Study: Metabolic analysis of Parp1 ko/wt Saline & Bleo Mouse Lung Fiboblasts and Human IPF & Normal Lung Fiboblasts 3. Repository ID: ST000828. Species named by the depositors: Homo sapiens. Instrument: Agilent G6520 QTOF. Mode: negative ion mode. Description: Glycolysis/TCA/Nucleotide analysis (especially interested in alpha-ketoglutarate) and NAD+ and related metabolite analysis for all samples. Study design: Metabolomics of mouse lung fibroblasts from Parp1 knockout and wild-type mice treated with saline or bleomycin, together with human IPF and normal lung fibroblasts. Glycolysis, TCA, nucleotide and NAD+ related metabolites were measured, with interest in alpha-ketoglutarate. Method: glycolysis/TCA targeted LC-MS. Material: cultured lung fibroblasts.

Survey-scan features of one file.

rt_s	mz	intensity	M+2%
241	89.024	5.5e3	-
241	295.263	4.9e3	-
242	307.263	2.7e4	-
244	283.264	8.0e5	2
244	463.325	5.9e3	-
244	379.250	5.4e3	-
246	305.247	8.7e4	-
246	341.211	4.4e3	-
249	303.233	6.2e5	-
249	483.295	8.4e3	-
249	377.235	4.1e3	-
250	339.208	1.1e4	-
251	909.548	1.2e4	-
251	913.577	3.9e3	-
252	281.249	8.5e5	-
252	269.248	2.1e4	-
252	911.562	8.7e3	-
253	884.536	2.4e4	-
253	882.520	2.0e4	-
253	317.224	4.1e3	-
253	869.551	3.8e3	-
254	885.549	2.4e5	-
254	461.310	6.1e3	-
255	301.217	4.6e4	-
255	201.022	3.8e4	7
256	883.532	5.0e4	-
256	881.517	3.7e4	-
258	871.545	3.6e3	-
259	279.233	4.4e5	-
259	267.232	9.6e3	-
260	857.517	6.9e4	-
260	861.547	1.4e4	-
260	459.294	3.8e3	-
261	255.233	1.6e6	2
261	435.295	7.3e3	-
261	1176.234	3.4e3	-
262	351.219	9.6e3	12
262	855.501	3.6e3	-
264	277.217	2.9e4	-
264	833.517	1.4e4	-
264	835.531	1.3e4	15
266	310.148	9.1e3	-
267	253.217	2.6e5	-
267	131.090	7.9e3	-
270	254.220	4.5e4	-
270	241.216	1.9e4	-
270	187.006	9.0e3	-
271	130.086	1.0e5	-
271	347.257	9.8e3	9
271	310.144	7.1e3	-
272	251.201	6.6e3	-
273	343.227	3.3e4	-
273	345.241	1.5e4	-
274	511.301	7.3e3	-
274	249.185	4.3e3	-
275	555.271	3.0e4	28
278	227.201	8.5e4	2
282	509.286	2.6e4	-
282	531.271	8.8e3	-
283	172.990	6.1e4	7
283	357.205	6.0e3	-
284	319.227	2.4e5	-
285	321.240	2.1e4	-
285	225.185	9.5e3	-
286	355.203	1.6e4	-
286	323.257	3.4e3	-
288	507.271	1.6e4	-
289	484.275	1.0e4	-
290	213.185	5.9e3	-
291	317.211	2.5e4	-
292	508.274	4.7e3	-
293	483.271	4.1e4	-
293	157.036	5.0e3	-
294	299.257	1.4e4	-
294	321.042	1.1e4	8
296	299.201	4.4e3	-
299	296.230	8.9e3	-
299	241.207	4.3e3	-
299	297.241	3.8e3	-
302	88.040	7.5e3	-
303	295.227	4.0e4	-
303	481.256	5.9e3	-
304	188.985	3.5e4	-
304	199.170	1.8e4	-
307	244.137	4.9e3	-
309	297.240	3.3e3	-
311	248.972	7.9e3	-
318	239.076	2.2e4	-
318	180.059	4.8e3	-
319	161.045	3.6e3	-
320	196.074	7.8e3	-
320	291.168	4.9e3	-
322	146.081	2.2e4	-
323	116.071	2.4e4	-
324	179.055	6.4e4	-
324	387.165	9.5e3	-
328	220.118	1.7e4	-
329	153.019	2.0e4	-
334	373.173	5.0e3	-
334	130.079	4.3e3	-
